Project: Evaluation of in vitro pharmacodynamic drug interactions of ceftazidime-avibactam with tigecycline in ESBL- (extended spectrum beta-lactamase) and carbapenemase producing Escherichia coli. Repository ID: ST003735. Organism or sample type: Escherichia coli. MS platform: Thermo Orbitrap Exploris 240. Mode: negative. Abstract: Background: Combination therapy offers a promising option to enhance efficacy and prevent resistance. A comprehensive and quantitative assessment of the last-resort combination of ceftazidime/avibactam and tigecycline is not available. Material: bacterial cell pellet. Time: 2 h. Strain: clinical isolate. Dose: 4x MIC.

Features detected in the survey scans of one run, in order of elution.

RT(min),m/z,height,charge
0.03,61.0181,2.0e6,-
0.07,109.0408,4.3e5,-
0.07,66.0098,3.0e5,-
0.07,110.0361,1.1e5,-
0.08,83.0252,1.4e6,1
0.08,91.0303,4.5e5,-
0.08,107.0364,4.3e5,-
0.08,145.0522,3.1e5,-
0.08,171.0679,2.8e5,1
0.08,92.0255,2.7e5,-
0.08,124.0518,2.5e5,-
0.08,132.0569,2.4e5,1
0.08,186.0788,2.3e5,1
0.08,157.0522,2.1e5,-
0.08,90.0098,2.1e5,-
0.08,159.0679,2.0e5,-
0.08,130.0412,1.9e5,-
0.08,163.0628,1.9e5,-
0.08,120.0569,1.9e5,-
0.08,131.0365,1.8e5,-
0.08,118.0412,1.7e5,-
0.08,65.9986,1.6e5,-
0.08,82.0299,1.5e5,-
0.08,198.0788,1.5e5,-
0.08,121.0521,1.3e5,-
0.08,172.0631,1.3e5,-
0.08,148.0518,1.3e5,-
0.08,105.0460,1.2e5,-
0.08,173.0835,1.1e5,-
0.08,136.0518,1.1e5,-
0.08,122.0362,1.1e5,-
0.08,134.0362,1.1e5,-
0.08,225.0896,1.1e5,-
0.08,147.0678,1.0e5,-
0.08,116.0256,1.0e5,-
0.08,213.0896,9.8e4,-
0.08,189.0784,9.8e4,-
0.08,95.0252,9.6e4,-
0.08,138.0675,9.5e4,-
0.08,185.0835,9.3e4,-
0.08,107.0252,9.1e4,-
0.08,144.0569,9.0e4,-
0.08,200.0944,9.0e4,-
0.08,183.0679,8.2e4,-
0.08,150.0675,7.9e4,-
0.08,210.0787,7.9e4,-
0.08,104.0256,7.9e4,-
0.08,161.0835,7.8e4,-
0.08,184.0631,7.5e4,-
0.08,162.0675,7.3e4,-
0.09,101.0609,7.3e5,-
0.09,175.0628,1.1e5,-
0.09,69.0095,8.6e4,-
0.11,61.0183,2.0e6,-
0.13,133.0522,1.8e5,-
0.13,123.0566,1.3e5,-
0.13,134.0726,7.7e4,-
0.14,61.0182,2.1e6,-
0.17,171.8320,1.7e5,-
0.18,66.0098,1.4e5,-
0.20,145.0522,2.0e5,-
0.22,61.0182,1.9e6,-
0.22,101.0609,7.1e5,-
0.22,85.0296,2.5e5,-
0.26,94.9807,3.3e5,-
0.28,61.0181,2.0e6,-
0.28,83.0251,1.4e6,-
0.28,109.0408,6.8e5,-
0.28,107.0364,5.7e5,-
0.28,91.0302,5.2e5,-
0.28,145.0521,4.6e5,-
0.28,132.0569,3.9e5,-
0.28,107.0445,3.7e5,-
0.28,124.0518,3.4e5,-
0.28,92.0255,2.8e5,-
0.28,130.0412,2.6e5,-
0.28,133.0521,2.4e5,-
0.28,163.0627,2.2e5,-
0.28,120.0569,2.2e5,-
0.28,118.0412,2.2e5,-
0.28,131.0365,2.1e5,-
0.28,171.0678,2.1e5,-
0.28,159.0678,2.0e5,-
0.28,186.0787,2.0e5,1
0.28,157.0522,1.9e5,-
0.28,123.0565,1.7e5,-
0.28,105.0459,1.7e5,-
0.28,67.0302,1.6e5,-
0.28,148.0518,1.6e5,-
0.28,82.0411,1.5e5,-
0.28,121.0521,1.5e5,-
0.28,82.0299,1.5e5,-
0.28,147.0678,1.4e5,-
0.28,110.0361,1.4e5,-
0.28,65.9986,1.4e5,-
0.28,136.0518,1.4e5,-
0.28,66.0098,1.3e5,-
0.28,122.0361,1.3e5,-
0.28,150.0675,1.2e5,-
0.28,134.0361,1.2e5,-
0.28,144.0569,1.2e5,-
0.28,97.0408,1.1e5,-
0.28,172.0631,1.1e5,-
0.28,173.0834,1.1e5,-
0.28,138.0674,1.1e5,-
0.28,198.0787,1.1e5,-
0.28,96.0568,1.0e5,-
0.28,116.0256,9.6e4,-
0.28,134.0725,9.4e4,-
0.28,90.0099,9.3e4,-
0.28,107.0252,9.2e4,-
0.28,104.0256,9.0e4,-
0.28,213.0896,8.5e4,-
0.28,108.0204,8.4e4,-
0.28,161.0835,8.3e4,-
0.28,162.0675,8.0e4,-
0.28,175.0627,8.0e4,-
0.28,108.0568,7.3e4,-
0.29,65.0146,1.7e6,-
0.32,61.0183,2.0e6,-
0.33,109.0408,4.9e5,-
0.33,107.0364,4.4e5,-
0.33,124.0518,2.9e5,-
0.33,132.0569,2.7e5,-
0.33,145.0521,2.6e5,-
0.33,133.0521,1.8e5,-
0.33,131.0365,1.4e5,-
0.33,136.0518,9.9e4,-
0.33,66.0098,9.5e4,-
0.34,85.0296,2.2e5,-
0.35,61.0182,2.1e6,-
0.35,194.9060,2.0e6,-
0.39,101.0609,7.1e5,-
0.39,107.0365,5.6e5,-
0.39,145.0522,4.3e5,-
0.39,132.0569,3.7e5,1
0.39,124.0518,3.6e5,-
0.39,107.0445,3.2e5,-
0.39,133.0522,2.5e5,-
0.39,120.0569,2.4e5,-
0.39,130.0412,2.4e5,-
0.39,186.0788,2.1e5,-
0.39,131.0365,2.0e5,-
0.39,118.0412,2.0e5,-
0.39,123.0566,1.7e5,-
0.39,134.0362,1.6e5,-
0.39,148.0519,1.6e5,-
0.39,105.0460,1.5e5,-
0.39,147.0678,1.3e5,-
0.39,110.0361,1.2e5,-
0.39,138.0675,1.1e5,-
0.39,162.0676,8.4e4,-
0.40,85.0296,2.5e5,-
0.42,173.0835,8.6e4,-
0.43,61.0182,1.9e6,-
0.44,66.0098,1.7e5,-
0.44,121.0521,1.2e5,-
0.44,97.0408,1.2e5,-
0.44,150.0675,1.0e5,-
0.44,144.0569,9.3e4,-
0.44,134.0725,8.2e4,-
0.45,136.0518,1.2e5,-
0.46,85.0296,2.4e5,-
0.46,60.0185,9.9e4,-
0.47,90.0098,7.6e4,-
0.48,61.0181,1.9e6,-
0.49,61.0182,2.0e6,-
0.49,121.0296,8.0e4,-
0.50,147.0678,1.3e5,-
0.51,61.0182,2.1e6,-
0.51,116.9287,4.1e5,-
0.52,130.0412,1.8e5,-
0.54,61.0181,2.0e6,-
0.56,109.0408,4.4e5,1
0.56,145.0522,2.8e5,1
0.56,124.0518,2.4e5,-
0.56,123.0565,1.0e5,-
0.56,148.0518,9.7e4,-
0.56,138.0674,8.2e4,-
0.56,150.0675,7.7e4,-
0.57,65.0146,2.0e6,-
0.57,107.0364,3.1e5,-
0.57,171.0679,2.7e5,-
0.57,92.0255,2.6e5,-
0.57,132.0569,2.5e5,-
0.57,66.0098,2.4e5,-
0.57,157.0522,2.1e5,-
0.57,186.0788,2.0e5,-
0.57,90.0099,1.8e5,-
0.57,159.0679,1.8e5,-
0.57,163.0628,1.7e5,-
0.57,67.0302,1.7e5,-
0.57,131.0365,1.6e5,-
0.57,133.0521,1.6e5,-
0.57,120.0569,1.5e5,-
0.57,118.0412,1.4e5,-
0.57,65.9986,1.4e5,-
0.57,198.0787,1.3e5,-
0.57,82.0299,1.3e5,-
0.57,121.0521,1.2e5,-
0.57,213.0896,1.2e5,-
0.57,175.0628,1.1e5,-
0.57,172.0631,1.1e5,-
0.57,225.0897,1.1e5,-
0.57,134.0362,9.9e4,-
0.57,136.0518,9.6e4,-
0.57,173.0835,9.0e4,-
0.57,110.0361,9.0e4,-
0.57,122.0361,9.0e4,-
0.57,189.0784,8.7e4,-
0.57,69.0095,8.7e4,-
0.57,116.0256,8.4e4,-
0.57,107.0252,8.1e4,-
0.57,210.0788,7.8e4,-
0.57,200.0944,7.5e4,-
0.57,134.0725,7.4e4,-
0.61,171.8320,1.8e5,-
0.61,61.9878,9.2e4,-
0.63,107.0445,1.4e5,-
0.63,133.0521,1.2e5,-
0.64,172.9581,3.3e5,-
0.66,167.8369,5.2e5,-
0.66,683.5406,4.2e5,1
0.66,132.8680,4.1e5,-
0.66,146.9662,3.1e5,-
0.66,136.8634,1.3e5,-
0.66,160.9358,7.8e4,-
0.66,121.0297,7.2e4,-
0.67,697.5563,1.5e6,1
0.67,70.8380,3.8e5,-
0.67,726.5586,3.2e5,-
0.67,705.5978,3.0e5,1
0.67,569.4724,2.8e5,1
0.67,626.5476,2.0e5,-
0.67,599.5306,1.9e5,-
0.67,171.8321,1.9e5,-
0.67,70.9495,1.3e5,-
0.67,134.8664,1.3e5,-
0.67,673.5115,1.1e5,-
0.67,400.2136,8.0e4,-
0.68,165.0410,1.6e6,-
0.68,567.5108,1.2e6,1
0.68,727.5666,1.1e6,1
0.68,701.5300,8.8e5,1
0.68,366.3384,6.4e5,1
0.68,581.5266,5.7e5,1
0.68,651.6049,4.5e5,1
0.68,609.5580,4.5e5,1
0.68,435.4213,4.1e5,1
0.68,625.5049,3.9e5,1
0.68,571.4974,3.8e5,-
0.68,489.2780,3.8e5,1
0.68,352.2135,3.2e5,-
0.68,66.1720,3.2e5,-
0.68,598.5166,2.9e5,-
0.68,539.4796,2.8e5,-
0.68,513.4892,2.8e5,-
0.68,651.5201,2.7e5,1
0.68,653.5349,2.4e5,-
0.68,313.2863,2.1e5,-
0.68,477.4680,2.1e5,1
0.68,443.4109,2.0e5,-
0.68,519.5148,1.9e5,-
0.68,91.0222,1.8e5,-
0.68,487.4374,1.7e5,-
0.68,573.4942,1.5e5,-
0.68,667.5459,1.4e5,-
0.68,384.3489,1.4e5,-
0.68,715.5448,1.3e5,-
0.68,639.6294,1.2e5,-
0.68,713.5516,1.0e5,-
0.68,725.5512,9.9e4,-
0.69,449.4368,1.6e6,1
0.69,465.4679,1.5e6,1
0.69,535.5462,1.4e6,1
0.69,491.4836,1.3e6,1
0.69,507.5148,1.0e6,1
0.69,577.5931,9.7e5,1
0.69,533.5305,6.9e5,1
0.69,310.2754,6.5e5,1
0.69,549.5617,6.4e5,1
0.69,619.6398,5.7e5,1
0.69,393.3745,5.5e5,-
0.69,575.5772,5.2e5,1
0.69,351.2335,4.5e5,1
0.69,437.4369,4.0e5,-
0.69,485.4215,3.3e5,-
0.69,507.4784,3.1e5,1
0.69,471.4421,3.0e5,1
0.69,463.4525,2.6e5,-
0.69,479.4836,2.6e5,1
0.69,555.5359,2.4e5,-
0.69,442.3906,2.4e5,-
0.69,297.0473,2.3e5,-
0.69,617.6241,2.2e5,1
0.69,609.5213,2.0e5,-
0.69,441.3957,1.9e5,-
0.69,443.2479,1.8e5,-
0.69,352.3226,1.7e5,-
0.69,399.3124,1.7e5,-
0.69,591.5720,1.6e5,-
0.69,485.4580,1.6e5,-
0.69,501.4169,1.6e5,-
0.69,513.4528,1.4e5,-
0.69,235.1215,1.4e5,-
0.69,479.4472,1.4e5,-
0.69,469.4264,1.3e5,-
0.69,633.6191,1.1e5,-
0.69,529.4842,9.3e4,-
0.69,499.4373,8.7e4,-
0.69,167.0379,8.1e4,-
0.70,423.4214,1.7e6,1
0.70,419.2304,1.4e6,1
0.70,242.1764,1.4e6,1
0.70,313.0788,1.2e6,-
0.70,396.2187,1.2e6,1
0.70,157.1236,1.0e6,-
0.70,351.3272,9.4e5,1
0.70,403.2355,7.5e5,1
0.70,428.3750,5.6e5,1
0.70,379.3588,4.6e5,1
0.70,465.4316,4.2e5,1
0.70,591.6087,3.9e5,1
0.70,233.1912,3.8e5,-
0.70,85.0296,3.8e5,-
0.70,421.4057,3.2e5,-
0.70,443.3748,2.9e5,-
0.70,633.6555,2.9e5,1
0.70,412.3803,2.7e5,-
0.70,401.3642,2.6e5,-
0.70,429.3953,2.4e5,-
0.70,527.4683,2.3e5,-
0.70,403.3435,2.1e5,-
0.70,549.5254,2.1e5,-
0.70,441.3591,2.1e5,-
0.70,505.4991,2.0e5,-
0.70,457.3539,2.0e5,-
0.70,399.3487,2.0e5,-
0.70,343.3222,1.9e5,-
0.70,396.3489,1.9e5,-
0.70,296.2598,1.8e5,-
0.70,521.5307,1.8e5,-
0.70,848.5336,1.8e5,-
0.70,445.3906,1.7e5,-
0.70,413.3279,1.7e5,-
0.70,459.3695,1.7e5,-
0.70,427.3435,1.7e5,-
0.70,166.0406,1.7e5,-
0.70,415.3436,1.7e5,-
0.70,550.5287,1.5e5,-
0.70,597.5826,1.4e5,-
0.70,414.3594,1.4e5,-
0.70,209.1549,1.4e5,-
0.70,385.2967,1.4e5,-
0.70,471.4058,1.3e5,-
0.70,485.2830,1.0e5,-
0.71,417.3227,1.1e6,1
0.71,453.3954,9.5e5,1
0.71,317.1397,8.4e5,-
0.71,406.2355,6.5e5,-
0.71,408.2065,5.4e5,1
0.71,423.3850,5.1e5,-
0.71,372.3126,4.9e5,-
0.71,437.2409,4.8e5,-
0.71,395.3900,4.6e5,1
0.71,426.3596,4.3e5,-
0.71,349.2422,4.1e5,-
0.71,320.1618,4.1e5,-
0.71,236.1056,3.9e5,-
0.71,401.3279,3.9e5,-
0.71,661.6868,3.4e5,1
0.71,386.3282,2.7e5,-
0.71,410.3280,2.6e5,-
0.71,179.0384,2.6e5,-
0.71,453.2359,2.6e5,-
0.71,428.3386,2.4e5,-
0.71,359.3173,2.2e5,-
0.71,354.3462,2.2e5,-
0.71,387.3488,2.1e5,-
0.71,437.4004,2.0e5,-
0.71,375.3120,2.0e5,-
0.71,429.3592,2.0e5,-
0.71,314.0780,1.9e5,-
0.71,467.4474,1.7e5,-
0.71,439.3797,1.7e5,-
0.71,413.2914,1.7e5,-
0.71,400.3438,1.6e5,-
0.71,467.4112,1.6e5,-
0.71,431.3385,1.5e5,-
0.71,315.0757,1.4e5,-
0.71,370.2967,1.3e5,-
0.71,282.2440,1.1e5,-
0.71,463.4160,1.0e5,-
0.72,420.2510,1.4e6,1
0.72,389.2916,7.6e5,-
0.72,412.3439,6.9e5,-
0.72,408.2148,6.8e5,-
0.72,415.3072,4.6e5,-
0.72,219.1756,3.3e5,-
0.72,387.2759,3.1e5,-
